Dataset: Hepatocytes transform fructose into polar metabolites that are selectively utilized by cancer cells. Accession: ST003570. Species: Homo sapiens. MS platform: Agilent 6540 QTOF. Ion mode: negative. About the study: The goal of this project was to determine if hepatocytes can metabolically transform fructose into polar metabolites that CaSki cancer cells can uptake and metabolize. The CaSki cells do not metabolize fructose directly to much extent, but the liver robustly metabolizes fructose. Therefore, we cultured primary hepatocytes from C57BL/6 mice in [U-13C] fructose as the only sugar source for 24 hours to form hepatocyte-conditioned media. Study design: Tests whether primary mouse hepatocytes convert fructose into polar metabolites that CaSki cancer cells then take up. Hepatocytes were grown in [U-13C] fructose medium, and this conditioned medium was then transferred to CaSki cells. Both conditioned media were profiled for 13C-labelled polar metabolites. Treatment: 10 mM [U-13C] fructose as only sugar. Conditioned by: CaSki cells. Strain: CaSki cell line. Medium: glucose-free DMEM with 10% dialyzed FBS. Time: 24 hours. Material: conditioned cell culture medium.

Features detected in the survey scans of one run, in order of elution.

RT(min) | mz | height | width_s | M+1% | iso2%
18.80 | 311.171 | 6.0e2 | 9 | - | -
18.84 | 649.815 | 6.9e2 | 33 | - | -
18.84 | 294.907 | 6.1e2 | 22 | - | -
18.84 | 180.993 | 5.6e2 | 31 | - | -
18.87 | 419.844 | 6.8e2 | 18 | - | -
18.90 | 106.005 | 1.2e3 | 24 | - | -
18.90 | 149.002 | 7.1e2 | 12 | - | -
18.90 | 364.882 | 5.9e2 | 23 | - | -
18.92 | 426.846 | 1.1e3 | 25 | - | -
18.92 | 272.982 | 6.1e2 | 15 | - | -
18.92 | 699.619 | 5.8e2 | 28 | - | -
18.94 | 338.913 | 9.7e2 | 65 | - | -
18.94 | 146.971 | 8.8e2 | 30 | - | -
18.95 | 116.959 | 7.9e2 | 7 | - | -
18.97 | 258.918 | 7.0e2 | 54 | - | -
18.99 | 430.851 | 6.6e2 | 22 | - | -
18.99 | 340.988 | 5.6e2 | 7 | - | -
19.00 | 238.981 | 1.0e3 | 32 | - | -
19.00 | 280.988 | 9.8e2 | 57 | - | -
19.00 | 180.841 | 7.2e2 | 26 | - | -
19.00 | 651.808 | 6.3e2 | 14 | - | -
19.00 | 506.830 | 5.5e2 | 14 | - | -
19.02 | 417.846 | 7.8e2 | 32 | - | -
19.02 | 102.999 | 6.1e2 | 8 | - | -
19.04 | 536.819 | 5.8e2 | 37 | - | -
19.05 | 166.057 | 1.7e3 | 78 | - | -
19.05 | 172.965 | 1.2e3 | 10 | - | -
19.05 | 438.970 | 6.9e2 | 25 | - | -
19.05 | 612.797 | 5.8e2 | 8 | - | -
19.07 | 194.872 | 1.1e3 | 75 | - | -
19.07 | 188.978 | 1.0e3 | 8 | - | -
19.07 | 142.017 | 1.0e3 | 37 | - | -
19.07 | 140.982 | 9.6e2 | 4 | - | -
19.07 | 182.991 | 8.5e2 | 15 | - | -
19.07 | 158.992 | 7.3e2 | 11 | - | -
19.07 | 463.899 | 6.7e2 | 48 | - | -
19.07 | 162.962 | 6.5e2 | 9 | - | -
19.09 | 294.183 | 9.8e2 | 6 | - | -
19.09 | 325.190 | 8.9e2 | 25 | - | -
19.10 | 444.978 | 1.9e3 | 141 | - | -
19.10 | 824.727 | 7.3e2 | 12 | - | -
19.10 | 214.835 | 6.5e2 | 24 | - | -
19.12 | 426.849 | 1.1e3 | 37 | - | -
19.12 | 1066.642 | 8.0e2 | 41 | - | -
19.12 | 123.996 | 5.9e2 | 11 | - | -
19.14 | 238.979 | 9.5e2 | 13 | - | -
19.15 | 428.842 | 8.9e2 | 58 | - | -
19.17 | 325.185 | 9.3e2 | 14 | - | -
19.17 | 212.839 | 5.7e2 | 9 | - | -
19.17 | 98.964 | 5.4e2 | 7 | - | -
19.19 | 288.981 | 6.1e2 | 13 | - | -
19.19 | 290.993 | 5.4e2 | 6 | - | -
19.20 | 461.907 | 9.7e2 | 6 | - | -
19.20 | 488.969 | 5.9e2 | 13 | - | -
19.20 | 180.844 | 5.7e2 | 12 | - | -
19.22 | 311.177 | 5.9e2 | 33 | - | -
19.24 | 158.996 | 6.1e2 | 9 | - | -
19.27 | 146.975 | 9.2e2 | 10 | - | -
19.27 | 238.930 | 7.7e2 | 23 | - | -
19.27 | 644.972 | 7.3e2 | 35 | - | -
19.27 | 185.081 | 7.0e2 | 11 | - | -
19.29 | 230.988 | 1.2e3 | 17 | - | -
19.29 | 182.989 | 9.7e2 | 6 | - | -
19.30 | 101.988 | 1.8e3 | 25 | - | -
19.30 | 651.809 | 5.7e2 | 17 | - | -
19.30 | 212.835 | 5.6e2 | 15 | - | -
19.32 | 145.980 | 1.3e3 | 17 | - | -
19.34 | 116.956 | 1.2e3 | 9 | - | -
19.35 | 325.190 | 1.0e3 | 17 | - | -
19.35 | 146.979 | 8.6e2 | 13 | - | -
19.35 | 546.827 | 7.5e2 | 25 | - | -
19.35 | 367.882 | 7.5e2 | 12 | - | -
19.37 | 330.911 | 1.0e3 | 12 | - | -
19.37 | 238.980 | 9.3e2 | 29 | - | -
19.37 | 196.870 | 8.6e2 | 30 | - | -
19.37 | 149.004 | 7.1e2 | 45 | - | -
19.40 | 711.762 | 6.5e2 | 23 | - | -
19.40 | 561.884 | 5.5e2 | 13 | - | -
19.42 | 324.980 | 1.7e3 | 48 | - | -
19.42 | 282.986 | 6.2e2 | 13 | - | -
19.44 | 176.846 | 8.3e2 | 15 | - | -
19.44 | 158.992 | 7.1e2 | 11 | - | -
19.44 | 160.950 | 5.4e2 | 12 | - | -
19.45 | 797.738 | 5.7e2 | 15 | - | -
19.47 | 764.744 | 7.2e2 | 12 | - | -
19.47 | 180.990 | 6.0e2 | 9 | - | -
19.47 | 817.728 | 5.8e2 | 12 | - | -
19.47 | 438.974 | 5.7e2 | 29 | - | -
19.49 | 417.840 | 7.3e2 | 14 | - | -
19.49 | 322.979 | 5.5e2 | 9 | - | -
19.49 | 931.701 | 5.4e2 | 18 | - | -
19.50 | 166.056 | 1.6e3 | 43 | - | -
19.50 | 338.972 | 7.3e2 | 18 | - | -
19.50 | 559.819 | 6.8e2 | 28 | - | -
19.50 | 205.834 | 6.0e2 | 6 | - | -
19.52 | 330.907 | 1.2e3 | 32 | - | -
19.52 | 461.900 | 1.0e3 | 17 | - | -
19.52 | 950.696 | 7.8e2 | 7 | - | -
19.54 | 116.960 | 8.2e2 | 6 | - | -
19.54 | 288.979 | 5.4e2 | 12 | - | -
19.55 | 649.809 | 6.4e2 | 12 | - | -
19.57 | 111.003 | 7.8e2 | 49 | - | -
19.57 | 290.995 | 6.9e2 | 17 | - | -
19.57 | 1003.674 | 6.6e2 | 17 | - | -
19.57 | 104.001 | 6.0e2 | 10 | - | -
19.57 | 764.748 | 5.7e2 | 23 | - | -
19.57 | 268.926 | 5.4e2 | 9 | - | -
19.59 | 494.974 | 1.2e3 | 60 | - | -
19.59 | 182.990 | 9.3e2 | 11 | - | -
19.59 | 419.839 | 7.2e2 | 9 | - | -
19.59 | 135.949 | 5.4e2 | 9 | - | -
19.60 | 1116.651 | 9.7e2 | 19 | - | -
19.60 | 194.875 | 8.1e2 | 9 | - | -
19.60 | 176.847 | 7.0e2 | 6 | - | -
19.60 | 860.054 | 6.4e2 | 12 | - | -
19.62 | 256.240 | 1.1e3 | 58 | - | -
19.62 | 632.796 | 9.6e2 | 21 | - | -
19.62 | 150.098 | 8.1e2 | 7 | - | -
19.62 | 182.936 | 5.6e2 | 17 | - | -
19.64 | 114.937 | 1.5e3 | 72 | - | -
19.64 | 106.006 | 1.1e3 | 62 | - | -
19.65 | 1142.611 | 8.5e2 | 9 | - | -
19.65 | 426.840 | 8.1e2 | 5 | - | -
19.65 | 206.956 | 7.9e2 | 11 | - | -
19.65 | 180.842 | 6.5e2 | 8 | - | -
19.67 | 437.799 | 6.0e2 | 12 | - | -
19.69 | 280.990 | 9.2e2 | 6 | - | -
19.69 | 294.181 | 8.9e2 | 36 | - | -
19.69 | 128.037 | 7.0e2 | 5 | - | -
19.69 | 417.847 | 6.4e2 | 14 | - | -
19.69 | 132.870 | 6.0e2 | 13 | - | -
19.69 | 984.175 | 5.6e2 | 12 | - | -
19.70 | 461.901 | 1.1e3 | 64 | - | -
19.72 | 982.005 | 1.1e3 | 215 | - | -
19.72 | 950.682 | 7.1e2 | 11 | - | -
19.72 | 1089.661 | 6.2e2 | 11 | - | -
19.72 | 649.817 | 6.0e2 | 24 | - | -
19.74 | 494.981 | 8.2e2 | 6 | - | -
19.74 | 205.837 | 6.3e2 | 8 | - | -
19.75 | 107.936 | 1.2e3 | 169 | - | -
19.75 | 426.848 | 8.6e2 | 7 | - | -
19.75 | 325.190 | 7.6e2 | 25 | - | -
19.75 | 311.172 | 6.7e2 | 12 | - | -
19.75 | 117.958 | 6.1e2 | 14 | - | -
19.75 | 594.978 | 6.0e2 | 5 | - | -
19.77 | 240.993 | 6.4e2 | 14 | - | -
19.82 | 771.752 | 1.6e3 | 22 | - | -
19.82 | 347.891 | 1.2e3 | 15 | - | -
19.82 | 950.701 | 8.8e2 | 6 | - | -
19.82 | 544.975 | 7.9e2 | 30 | - | -
19.82 | 417.842 | 7.2e2 | 15 | - | -
19.82 | 212.838 | 6.4e2 | 24 | - | -
19.82 | 128.034 | 5.8e2 | 10 | - | -
19.84 | 150.999 | 1.9e3 | 166 | - | -
19.84 | 426.843 | 9.3e2 | 6 | - | -
19.84 | 294.187 | 7.2e2 | 8 | - | -
19.84 | 1056.654 | 6.3e2 | 40 | - | -
19.85 | 112.987 | 1.5e3 | 118 | - | -
19.85 | 979.361 | 8.2e2 | 18 | - | -
19.85 | 176.847 | 8.1e2 | 22 | - | -
19.85 | 238.928 | 5.9e2 | 15 | - | -
19.87 | 189.944 | 1.2e3 | 11 | - | -
19.87 | 172.960 | 8.0e2 | 10 | - | -
19.87 | 767.421 | 6.2e2 | 12 | - | -
19.87 | 1109.631 | 5.4e2 | 9 | - | -
19.89 | 494.975 | 1.1e3 | 48 | - | -
19.89 | 116.952 | 8.4e2 | 7 | - | -
19.90 | 1056.671 | 5.9e2 | 7 | - | -
19.90 | 280.925 | 5.7e2 | 12 | - | -
19.92 | 166.059 | 1.4e3 | 14 | - | -
19.92 | 124.002 | 1.1e3 | 7 | - | -
19.92 | 95.983 | 1.0e3 | 14 | - | -
19.92 | 1120.631 | 9.0e2 | 4 | - | -
19.92 | 982.014 | 7.7e2 | 11 | - | -
19.94 | 979.344 | 1.1e3 | 13 | - | -
19.94 | 218.924 | 7.2e2 | 14 | - | -
19.94 | 180.991 | 6.8e2 | 27 | - | -
19.94 | 214.833 | 5.9e2 | 8 | - | -
19.97 | 873.377 | 1.1e3 | 16 | - | -
19.97 | 426.847 | 8.8e2 | 20 | - | -
19.97 | 150.095 | 8.3e2 | 20 | - | -
19.97 | 1085.323 | 6.4e2 | 11 | - | -
19.99 | 428.837 | 9.4e2 | 7 | - | -
19.99 | 931.692 | 6.0e2 | 12 | - | -
19.99 | 117.953 | 5.6e2 | 11 | - | -
20.00 | 838.058 | 1.1e3 | 18 | - | -
20.00 | 1191.286 | 6.4e2 | 6 | - | -
20.00 | 594.969 | 6.2e2 | 31 | - | -
20.02 | 168.967 | 1.6e3 | 24 | - | -
20.02 | 1142.625 | 9.8e2 | 29 | - | -
20.02 | 194.869 | 7.9e2 | 14 | - | -
20.02 | 142.018 | 6.5e2 | 13 | - | -
20.02 | 1177.942 | 5.7e2 | 17 | - | -
20.02 | 182.932 | 5.6e2 | 9 | - | -
20.02 | 171.962 | 5.6e2 | 5 | - | -
20.04 | 124.976 | 7.4e2 | 5 | - | -
20.04 | 732.106 | 6.1e2 | 17 | - | -
20.04 | 121.996 | 5.4e2 | 11 | - | -
20.05 | 346.876 | 1.7e3 | 155 | - | -
20.05 | 330.907 | 1.1e3 | 27 | - | -
